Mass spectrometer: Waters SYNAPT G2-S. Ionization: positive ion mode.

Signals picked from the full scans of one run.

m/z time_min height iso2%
184.1696 0.32 1.4e3 -
119.0888 0.40 8.5e2 -
309.0402 0.46 2.1e3 -
275.1743 0.46 1.3e3 -
367.0938 0.54 1.1e3 -
380.2932 0.54 1.0e3 -
166.1344 0.54 8.3e2 -
299.1618 0.54 7.1e2 -
123.0553 0.60 2.4e3 -
799.2446 0.60 2.1e3 -
816.6557 0.60 1.8e3 -
836.7696 0.60 1.1e3 -
391.2826 0.60 1.0e3 -
733.5334 0.60 9.8e2 -
137.0460 0.60 9.3e2 -
797.7351 0.60 8.3e2 -
564.6059 0.60 7.8e2 -
158.1538 0.60 7.6e2 -
352.1021 0.60 7.4e2 -
341.0171 0.66 2.5e3 -
320.7161 0.66 2.3e3 -
327.3804 0.66 2.2e3 -
267.1453 0.66 2.2e3 -
313.3207 0.66 2.1e3 -
369.3831 0.66 2.1e3 -
289.7771 0.66 2.1e3 -
262.7581 0.66 2.1e3 -
240.8660 0.66 2.1e3 -
468.5798 0.66 2.0e3 -
519.1358 0.66 2.0e3 -
452.6075 0.66 1.9e3 -
209.1634 0.66 1.9e3 -
314.7982 0.66 1.9e3 -
495.5986 0.66 1.8e3 -
318.7192 0.66 1.8e3 -
260.7608 0.66 1.8e3 -
347.7352 0.66 1.7e3 -
336.6900 0.66 1.7e3 -
666.6020 0.66 1.7e3 -
470.5781 0.66 1.7e3 -
244.7866 0.66 1.6e3 -
195.1569 0.66 1.6e3 -
479.6251 0.66 1.6e3 -
454.6037 0.66 1.5e3 -
497.5972 0.66 1.5e3 -
788.6193 0.66 1.5e3 -
363.7095 0.66 1.5e3 -
322.7138 0.66 1.4e3 -
307.0438 0.66 1.4e3 -
242.2839 0.66 1.4e3 -
326.8993 0.66 1.3e3 -
416.0355 0.66 1.3e3 -
141.9134 0.66 1.3e3 -
304.7427 0.66 1.3e3 -
409.2704 0.66 1.3e3 -
345.7379 0.66 1.2e3 -
139.9881 0.66 1.2e3 -
820.7346 0.66 1.2e3 -
357.0675 0.66 1.2e3 -
334.6929 0.66 1.2e3 -
381.0784 0.66 1.2e3 -
116.8913 0.66 1.2e3 -
186.1853 0.66 1.2e3 -
402.4080 0.66 1.1e3 -
485.3012 0.66 1.1e3 -
745.5459 0.66 1.1e3 -
331.7604 0.66 1.1e3 -
472.5742 0.66 1.1e3 -
735.5110 0.66 1.0e3 -
414.2681 0.66 8.7e2 -
359.2399 0.66 8.6e2 -
577.1270 0.66 8.4e2 -
719.5191 0.66 8.3e2 -
166.1589 0.66 6.8e2 -
215.8446 0.75 1.6e3 -
731.1334 0.75 1.4e3 -
225.1958 0.75 1.0e3 -
810.7514 0.75 1.0e3 -
223.2169 0.75 1.0e3 -
389.3953 0.75 1.0e3 -
271.1524 0.75 9.5e2 -
315.1769 0.75 9.1e2 -
703.4977 0.75 8.2e2 -
393.2963 0.75 8.1e2 -
441.3220 0.75 6.7e2 -
595.5285 0.81 1.6e3 -
250.9878 0.81 1.6e3 -
822.7432 0.81 8.9e2 -
136.0618 0.89 2.3e3 -
265.0031 0.89 1.6e3 -
827.6461 0.89 1.2e3 -
365.1344 0.89 8.2e2 -
331.1501 0.95 1.1e3 -
181.1338 0.95 8.7e2 -
226.1431 0.95 8.4e2 -
432.2780 0.95 8.2e2 -
538.1643 1.03 2.3e3 -
465.3445 1.03 1.4e3 -
814.6289 1.03 1.2e3 -
376.3567 1.03 1.1e3 -
